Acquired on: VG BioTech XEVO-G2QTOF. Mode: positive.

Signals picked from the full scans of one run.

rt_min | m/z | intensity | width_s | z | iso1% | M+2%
10.03 | 223.989 | 2.7e2 | 3 | - | - | -
10.03 | 147.931 | 1.4e2 | 2 | - | - | -
10.04 | 281.251 | 2.6e2 | 4 | - | - | -
10.04 | 149.931 | 1.7e2 | 2 | - | - | -
10.05 | 131.534 | 1.9e2 | 5 | - | - | -
10.05 | 195.996 | 1.4e2 | 3 | - | - | -
10.08 | 283.264 | 2.1e2 | 3 | - | - | -
10.08 | 114.018 | 1.5e2 | 3 | - | - | -
10.08 | 141.982 | 3.1e2 | 8 | - | - | -
10.08 | 160.095 | 2.4e2 | 4 | - | - | -
10.09 | 317.113 | 2.0e2 | 2 | - | - | -
10.09 | 85.077 | 1.6e2 | 1 | - | - | -
10.09 | 104.107 | 1.3e2 | 4 | - | - | -
10.09 | 284.907 | 3.0e2 | 5 | - | - | -
10.09 | 186.975 | 2.2e2 | 1 | - | - | -
10.09 | 283.271 | 1.8e2 | 3 | - | - | -
10.09 | 102.128 | 1.5e2 | 1 | - | - | -
10.10 | 91.500 | 2.3e2 | 3 | - | - | -
10.10 | 91.503 | 2.9e2 | 4 | - | - | -
10.10 | 163.038 | 2.8e2 | 3 | - | - | -
10.10 | 140.992 | 2.2e2 | 3 | - | - | -
10.10 | 156.990 | 2.0e2 | 2 | - | - | -
10.10 | 205.088 | 1.8e2 | 3 | - | - | -
10.10 | 110.019 | 1.7e2 | 1 | - | - | -
10.10 | 522.359 | 1.7e2 | 4 | - | - | -
10.10 | 106.086 | 1.9e2 | 2 | - | - | -
10.10 | 158.962 | 1.4e2 | 2 | - | - | -
10.11 | 140.995 | 3.9e2 | 2 | - | - | -
10.11 | 279.157 | 2.5e2 | 4 | - | - | -
10.11 | 85.074 | 1.9e2 | 1 | - | - | -
10.11 | 279.161 | 2.1e2 | 5 | - | - | -
10.12 | 94.043 | 2.0e2 | 4 | - | - | -
10.12 | 148.058 | 1.9e2 | 2 | - | - | -
10.12 | 147.931 | 1.5e2 | 4 | - | - | -
10.12 | 113.100 | 1.3e2 | 1 | - | - | -
10.12 | 190.957 | 1.8e2 | 3 | - | - | -
10.12 | 176.090 | 2.6e2 | 1 | - | - | -
10.13 | 113.017 | 3.4e2 | 12 | - | - | -
10.13 | 114.017 | 1.7e2 | 1 | - | - | -
10.13 | 182.961 | 1.6e2 | 2 | - | - | -
10.14 | 160.983 | 1.6e2 | 2 | - | - | -
10.14 | 188.960 | 1.6e2 | 3 | - | - | -
10.14 | 85.077 | 1.5e2 | 3 | - | - | -
10.14 | 165.980 | 1.2e2 | 2 | - | - | -
10.14 | 281.246 | 2.4e2 | 1 | - | - | -
10.14 | 226.181 | 1.3e2 | 3 | - | - | -
10.14 | 110.020 | 1.2e2 | 3 | - | - | -
10.15 | 223.990 | 1.9e2 | 3 | - | - | -
10.15 | 163.035 | 1.6e2 | 3 | - | - | -
10.15 | 223.987 | 2.8e2 | 5 | - | - | -
10.15 | 225.168 | 2.1e2 | 5 | - | - | -
10.15 | 279.227 | 1.9e2 | 2 | - | - | -
10.15 | 113.100 | 1.8e2 | 2 | - | - | -
10.15 | 132.529 | 1.3e2 | 1 | - | - | -
10.16 | 381.089 | 1.4e2 | 3 | - | - | -
10.16 | 130.048 | 2.5e2 | 3 | - | - | -
10.16 | 141.987 | 1.5e2 | 4 | - | - | -
10.17 | 186.977 | 2.2e2 | 5 | - | - | -
10.17 | 163.039 | 2.2e2 | 1 | - | - | -
10.17 | 149.931 | 1.8e2 | 2 | - | - | -
10.17 | 255.228 | 1.7e2 | 5 | - | - | -
10.17 | 190.953 | 2.2e2 | 2 | - | - | -
10.17 | 91.501 | 2.0e2 | 2 | - | - | -
10.18 | 101.070 | 2.1e2 | 2 | - | - | -
10.18 | 141.979 | 1.7e2 | 3 | - | - | -
10.19 | 128.105 | 3.2e2 | 5 | - | - | -
10.20 | 186.980 | 4.2e2 | 11 | - | - | -
10.20 | 91.502 | 2.5e2 | 5 | - | - | -
10.20 | 85.074 | 2.0e2 | 1 | - | - | -
10.20 | 128.110 | 1.7e2 | 2 | - | - | -
10.20 | 114.013 | 1.6e2 | 1 | - | - | -
10.20 | 143.958 | 1.3e2 | 5 | - | - | -
10.21 | 284.909 | 2.2e2 | 3 | - | - | -
10.21 | 160.100 | 1.9e2 | 3 | - | - | -
10.21 | 148.057 | 1.8e2 | 4 | - | - | -
10.21 | 182.963 | 1.7e2 | 7 | - | - | -
10.21 | 112.518 | 3.6e2 | 5 | - | - | -
10.25 | 110.020 | 2.0e2 | 3 | - | - | -
10.25 | 279.233 | 2.0e2 | 3 | - | - | -
10.25 | 114.013 | 1.4e2 | 2 | - | - | -
10.25 | 226.174 | 1.4e2 | 4 | - | - | -
10.25 | 449.106 | 1.4e2 | 2 | - | - | -
10.25 | 158.958 | 1.6e2 | 3 | - | - | -
10.26 | 106.085 | 1.3e2 | 5 | - | - | -
10.26 | 284.259 | 1.3e2 | 3 | - | - | -
10.27 | 381.077 | 2.1e2 | 1 | - | - | -
10.27 | 85.075 | 2.0e2 | 2 | - | - | -
10.27 | 156.990 | 1.8e2 | 2 | - | - | -
10.27 | 176.950 | 1.3e2 | 3 | - | - | -
10.28 | 255.227 | 1.3e2 | 2 | - | - | -
10.28 | 158.987 | 1.7e2 | 2 | - | - | -
10.28 | 132.529 | 1.5e2 | 2 | - | - | -
10.29 | 140.998 | 1.5e2 | 1 | - | - | -
10.29 | 163.040 | 2.7e2 | 3 | - | - | -
10.29 | 94.044 | 2.0e2 | 3 | - | - | -
10.29 | 151.037 | 1.2e2 | 2 | - | - | -
10.30 | 188.957 | 2.0e2 | 8 | - | - | -
10.30 | 284.916 | 1.6e2 | 1 | - | - | -
10.30 | 297.246 | 1.2e2 | 2 | - | - | -
10.30 | 268.081 | 1.7e2 | 3 | - | - | -
